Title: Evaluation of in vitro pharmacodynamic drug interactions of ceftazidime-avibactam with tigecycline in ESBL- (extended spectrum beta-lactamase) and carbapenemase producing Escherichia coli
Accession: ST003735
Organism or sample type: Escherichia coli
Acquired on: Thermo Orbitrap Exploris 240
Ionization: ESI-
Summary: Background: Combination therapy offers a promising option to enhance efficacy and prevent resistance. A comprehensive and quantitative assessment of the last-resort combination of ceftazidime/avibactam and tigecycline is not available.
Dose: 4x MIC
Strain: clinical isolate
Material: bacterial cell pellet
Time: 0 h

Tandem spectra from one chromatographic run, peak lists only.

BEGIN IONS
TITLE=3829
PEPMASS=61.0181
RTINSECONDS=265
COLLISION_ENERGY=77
61.018 999
END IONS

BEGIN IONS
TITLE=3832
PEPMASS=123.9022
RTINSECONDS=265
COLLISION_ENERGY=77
123.902 999
82.041 271
82.030 155
41.999 56
41.015 311
END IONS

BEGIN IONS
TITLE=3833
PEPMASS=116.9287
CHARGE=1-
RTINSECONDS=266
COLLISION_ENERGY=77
116.929 999
99.926 365
92.851 42
66.726 48
43.414 39
END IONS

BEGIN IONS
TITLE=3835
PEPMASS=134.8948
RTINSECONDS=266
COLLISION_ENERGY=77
134.894 999
99.926 148
75.929 50
END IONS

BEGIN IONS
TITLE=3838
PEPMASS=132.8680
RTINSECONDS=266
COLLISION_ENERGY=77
132.868 999
106.041 21
78.889 12
65.015 41
59.935 11
END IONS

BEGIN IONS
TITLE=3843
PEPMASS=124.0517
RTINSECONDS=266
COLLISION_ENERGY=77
124.052 469
82.042 429
41.015 999
END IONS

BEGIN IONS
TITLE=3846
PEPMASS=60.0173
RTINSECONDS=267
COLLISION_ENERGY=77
60.017 999
END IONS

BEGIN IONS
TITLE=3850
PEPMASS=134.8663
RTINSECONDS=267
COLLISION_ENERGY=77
134.866 999
99.926 31
91.964 8
END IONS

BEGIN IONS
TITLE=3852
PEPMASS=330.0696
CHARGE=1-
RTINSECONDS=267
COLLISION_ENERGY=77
236.868 332
188.191 342
137.854 375
127.979 345
86.054 324
61.989 999
END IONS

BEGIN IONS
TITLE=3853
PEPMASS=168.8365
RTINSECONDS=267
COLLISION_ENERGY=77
168.836 999
152.062 341
94.643 196
88.878 185
86.388 164
74.575 181
44.424 202
44.146 171
42.642 226
END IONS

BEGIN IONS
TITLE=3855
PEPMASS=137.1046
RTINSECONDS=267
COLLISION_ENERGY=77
137.105 999
114.079 7
83.943 7
46.002 6
END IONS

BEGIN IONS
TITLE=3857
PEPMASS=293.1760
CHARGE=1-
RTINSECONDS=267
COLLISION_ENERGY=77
293.180 37
236.134 54
236.106 582
221.155 999
220.147 529
193.159 44
192.117 73
71.014 44
END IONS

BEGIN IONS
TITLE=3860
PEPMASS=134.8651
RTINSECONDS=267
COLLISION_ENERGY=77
134.866 999
99.926 29
53.008 9
END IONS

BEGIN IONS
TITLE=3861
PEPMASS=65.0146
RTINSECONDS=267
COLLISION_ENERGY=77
65.015 999
46.826 25
END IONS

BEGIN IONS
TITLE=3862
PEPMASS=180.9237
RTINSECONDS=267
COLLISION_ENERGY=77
180.924 190
92.977 172
83.025 999
59.014 106
41.015 120
END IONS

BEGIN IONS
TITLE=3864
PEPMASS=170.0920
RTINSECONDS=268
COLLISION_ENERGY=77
170.092 732
153.066 999
109.076 32
97.076 53
72.009 395
END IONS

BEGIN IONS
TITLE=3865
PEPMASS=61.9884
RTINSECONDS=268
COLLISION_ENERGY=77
61.988 999
45.994 81
END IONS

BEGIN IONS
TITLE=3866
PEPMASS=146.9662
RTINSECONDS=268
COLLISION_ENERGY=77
71.050 108
61.988 999
45.994 64
END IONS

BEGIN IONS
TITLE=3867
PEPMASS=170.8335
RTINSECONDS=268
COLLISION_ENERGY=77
170.834 999
154.069 173
62.889 142
48.033 142
END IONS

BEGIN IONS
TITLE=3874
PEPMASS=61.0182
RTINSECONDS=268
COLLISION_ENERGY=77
61.018 999
END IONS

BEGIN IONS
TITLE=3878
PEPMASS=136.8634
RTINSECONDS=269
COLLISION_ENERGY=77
136.863 999
100.099 27
90.095 35
86.024 28
72.079 24
END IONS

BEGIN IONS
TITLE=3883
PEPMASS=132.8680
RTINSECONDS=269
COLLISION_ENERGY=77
132.868 999
120.874 9
101.379 10
56.933 9
END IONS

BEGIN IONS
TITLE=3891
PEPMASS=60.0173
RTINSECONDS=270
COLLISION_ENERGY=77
60.017 999
59.986 7
END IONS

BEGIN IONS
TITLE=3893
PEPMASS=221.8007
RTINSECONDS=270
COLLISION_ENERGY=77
221.800 88
123.902 999
61.989 98
50.001 81
END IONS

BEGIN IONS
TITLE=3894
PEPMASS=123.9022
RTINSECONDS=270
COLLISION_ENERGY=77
123.902 999
87.936 51
82.041 192
48.900 48
41.015 223
END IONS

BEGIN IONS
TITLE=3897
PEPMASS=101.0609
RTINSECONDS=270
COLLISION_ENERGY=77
101.061 999
46.610 137
END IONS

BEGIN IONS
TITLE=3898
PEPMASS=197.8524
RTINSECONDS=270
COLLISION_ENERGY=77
183.069 96
105.603 100
78.341 97
66.828 111
61.989 999
58.500 99
48.508 102
45.578 106
END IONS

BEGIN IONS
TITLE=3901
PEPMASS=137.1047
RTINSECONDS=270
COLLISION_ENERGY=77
137.105 999
113.956 8
90.096 13
59.014 11
END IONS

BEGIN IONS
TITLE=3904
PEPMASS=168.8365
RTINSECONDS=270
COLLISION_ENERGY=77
168.837 999
152.062 362
72.009 295
56.996 178
54.963 239
END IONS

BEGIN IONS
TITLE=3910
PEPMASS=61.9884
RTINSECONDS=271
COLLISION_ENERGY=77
61.988 999
45.994 85
END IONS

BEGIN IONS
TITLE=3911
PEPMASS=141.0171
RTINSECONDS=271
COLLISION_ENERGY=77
59.014 999
END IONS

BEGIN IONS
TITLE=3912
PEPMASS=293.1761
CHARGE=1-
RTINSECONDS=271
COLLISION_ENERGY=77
274.881 53
236.105 641
221.155 999
220.147 673
192.116 74
177.092 35
96.960 45
86.115 34
72.104 36
71.014 65
END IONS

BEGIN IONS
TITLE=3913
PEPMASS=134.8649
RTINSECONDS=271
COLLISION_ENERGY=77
134.866 999
99.926 26
94.943 12
END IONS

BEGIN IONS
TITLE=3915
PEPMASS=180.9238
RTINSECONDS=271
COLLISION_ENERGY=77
180.924 313
148.943 79
94.901 93
83.025 999
51.901 77
END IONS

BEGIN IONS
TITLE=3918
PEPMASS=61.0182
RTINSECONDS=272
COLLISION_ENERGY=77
61.018 999
END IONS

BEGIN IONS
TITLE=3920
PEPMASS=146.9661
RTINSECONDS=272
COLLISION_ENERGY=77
71.051 51
61.988 999
END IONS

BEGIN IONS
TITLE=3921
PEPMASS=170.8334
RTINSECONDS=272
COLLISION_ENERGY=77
170.833 999
154.069 257
92.078 131
79.885 126
45.060 116
END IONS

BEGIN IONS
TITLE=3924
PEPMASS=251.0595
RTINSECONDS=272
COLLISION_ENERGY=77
219.885 918
112.715 999
78.877 964
68.645 967
END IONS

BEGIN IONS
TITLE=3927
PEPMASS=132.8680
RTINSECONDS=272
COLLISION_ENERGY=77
132.868 999
END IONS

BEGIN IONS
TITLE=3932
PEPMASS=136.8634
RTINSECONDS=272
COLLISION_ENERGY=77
136.863 999
90.096 40
63.891 24
END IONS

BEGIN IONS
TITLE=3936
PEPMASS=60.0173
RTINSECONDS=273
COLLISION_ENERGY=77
60.017 999
END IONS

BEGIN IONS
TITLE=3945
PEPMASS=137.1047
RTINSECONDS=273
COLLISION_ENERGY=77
137.105 999
92.977 7
90.096 10
46.001 7
END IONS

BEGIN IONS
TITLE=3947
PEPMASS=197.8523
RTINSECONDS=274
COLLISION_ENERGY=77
123.064 70
114.872 70
84.992 67
61.988 999
END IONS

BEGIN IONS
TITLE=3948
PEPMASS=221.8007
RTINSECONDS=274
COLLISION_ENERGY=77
123.902 999
114.134 108
61.989 304
END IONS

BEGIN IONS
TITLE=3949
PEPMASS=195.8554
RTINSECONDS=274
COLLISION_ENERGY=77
83.264 90
81.591 89
76.891 85
61.988 999
END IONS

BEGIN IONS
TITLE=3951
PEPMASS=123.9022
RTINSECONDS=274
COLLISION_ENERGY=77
123.902 999
94.956 50
82.041 55
41.015 135
END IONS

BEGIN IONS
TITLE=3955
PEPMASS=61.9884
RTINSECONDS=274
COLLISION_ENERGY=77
61.988 999
45.994 76
END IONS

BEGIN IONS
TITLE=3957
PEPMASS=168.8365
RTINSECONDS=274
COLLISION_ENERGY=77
168.836 999
152.062 348
123.845 176
118.032 192
50.909 168
END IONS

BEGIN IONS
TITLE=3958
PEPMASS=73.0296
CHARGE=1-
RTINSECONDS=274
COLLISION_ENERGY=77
73.030 999
50.176 60
END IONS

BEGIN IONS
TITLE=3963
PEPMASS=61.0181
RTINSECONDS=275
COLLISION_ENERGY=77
61.018 999
END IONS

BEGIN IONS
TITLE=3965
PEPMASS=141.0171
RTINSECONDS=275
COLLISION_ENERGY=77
59.014 999
END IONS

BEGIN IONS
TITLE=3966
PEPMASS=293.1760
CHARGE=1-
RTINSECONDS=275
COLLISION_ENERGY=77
293.177 47
274.880 49
236.106 615
221.155 999
220.147 500
193.160 45
192.116 88
113.983 37
71.014 96
END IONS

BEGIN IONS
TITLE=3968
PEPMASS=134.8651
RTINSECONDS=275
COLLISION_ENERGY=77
134.866 999
99.926 11
73.853 10
END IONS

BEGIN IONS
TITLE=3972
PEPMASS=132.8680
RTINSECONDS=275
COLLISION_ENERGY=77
132.868 999
83.982 6
END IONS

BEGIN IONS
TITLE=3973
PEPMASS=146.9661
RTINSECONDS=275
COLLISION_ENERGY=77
71.050 65
61.988 999
45.994 32
END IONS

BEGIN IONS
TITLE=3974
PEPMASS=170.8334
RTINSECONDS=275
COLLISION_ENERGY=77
170.833 999
154.069 175
142.928 66
122.982 66
85.962 70
73.013 109
45.957 73
END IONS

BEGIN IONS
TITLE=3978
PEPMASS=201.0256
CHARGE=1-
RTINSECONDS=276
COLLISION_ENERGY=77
163.652 66
100.759 74
76.170 71
59.014 999
END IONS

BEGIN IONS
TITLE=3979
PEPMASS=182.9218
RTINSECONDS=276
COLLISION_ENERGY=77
182.922 208
178.857 99
135.114 99
114.921 176
83.025 999
END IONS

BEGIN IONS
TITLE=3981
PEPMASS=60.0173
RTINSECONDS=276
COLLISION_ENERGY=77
60.017 999
END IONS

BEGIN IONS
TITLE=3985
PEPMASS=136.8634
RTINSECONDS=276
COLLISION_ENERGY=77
136.863 999
88.057 28
END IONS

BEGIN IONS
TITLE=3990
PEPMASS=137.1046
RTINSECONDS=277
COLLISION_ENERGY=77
137.105 999
124.916 5
92.977 5
90.096 6
78.075 5
59.014 9
END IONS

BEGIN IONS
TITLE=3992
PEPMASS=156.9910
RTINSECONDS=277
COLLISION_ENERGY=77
126.855 80
112.923 235
59.014 999
END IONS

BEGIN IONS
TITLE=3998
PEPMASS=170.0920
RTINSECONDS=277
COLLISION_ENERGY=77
170.092 711
153.066 999
109.076 39
97.076 73
72.009 377
END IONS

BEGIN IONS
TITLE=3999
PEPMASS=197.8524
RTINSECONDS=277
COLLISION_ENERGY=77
73.450 53
61.989 999
57.323 49
53.220 56
END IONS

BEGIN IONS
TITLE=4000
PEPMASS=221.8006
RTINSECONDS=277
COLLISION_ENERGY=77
221.801 126
123.902 999
75.991 56
61.989 212
END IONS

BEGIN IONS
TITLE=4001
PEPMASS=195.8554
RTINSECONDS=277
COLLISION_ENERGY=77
104.835 68
89.278 65
87.348 62
67.286 71
61.988 999
54.512 73
49.435 63
END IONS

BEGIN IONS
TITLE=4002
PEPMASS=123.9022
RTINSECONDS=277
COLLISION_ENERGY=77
123.902 999
67.661 52
67.102 66
50.774 66
48.697 52
47.680 58
47.558 59
END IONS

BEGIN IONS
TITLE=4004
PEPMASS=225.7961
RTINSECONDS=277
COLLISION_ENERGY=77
225.796 264
194.980 86
127.898 252
125.900 999
123.903 298
END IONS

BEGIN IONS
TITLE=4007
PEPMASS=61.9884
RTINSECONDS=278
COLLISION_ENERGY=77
61.988 999
45.994 64
END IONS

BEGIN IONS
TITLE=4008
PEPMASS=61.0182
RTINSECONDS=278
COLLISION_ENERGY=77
61.018 999
END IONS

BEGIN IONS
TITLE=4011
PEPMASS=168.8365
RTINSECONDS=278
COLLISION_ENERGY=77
168.837 999
150.144 179
40.973 190
END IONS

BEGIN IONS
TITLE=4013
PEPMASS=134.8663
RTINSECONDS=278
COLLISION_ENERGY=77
134.866 999
99.926 13
END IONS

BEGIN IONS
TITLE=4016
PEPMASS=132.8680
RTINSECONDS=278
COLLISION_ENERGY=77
132.868 999
74.098 7
47.983 7
END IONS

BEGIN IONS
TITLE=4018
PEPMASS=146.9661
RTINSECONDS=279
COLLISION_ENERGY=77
71.050 46
61.988 999
45.994 41
END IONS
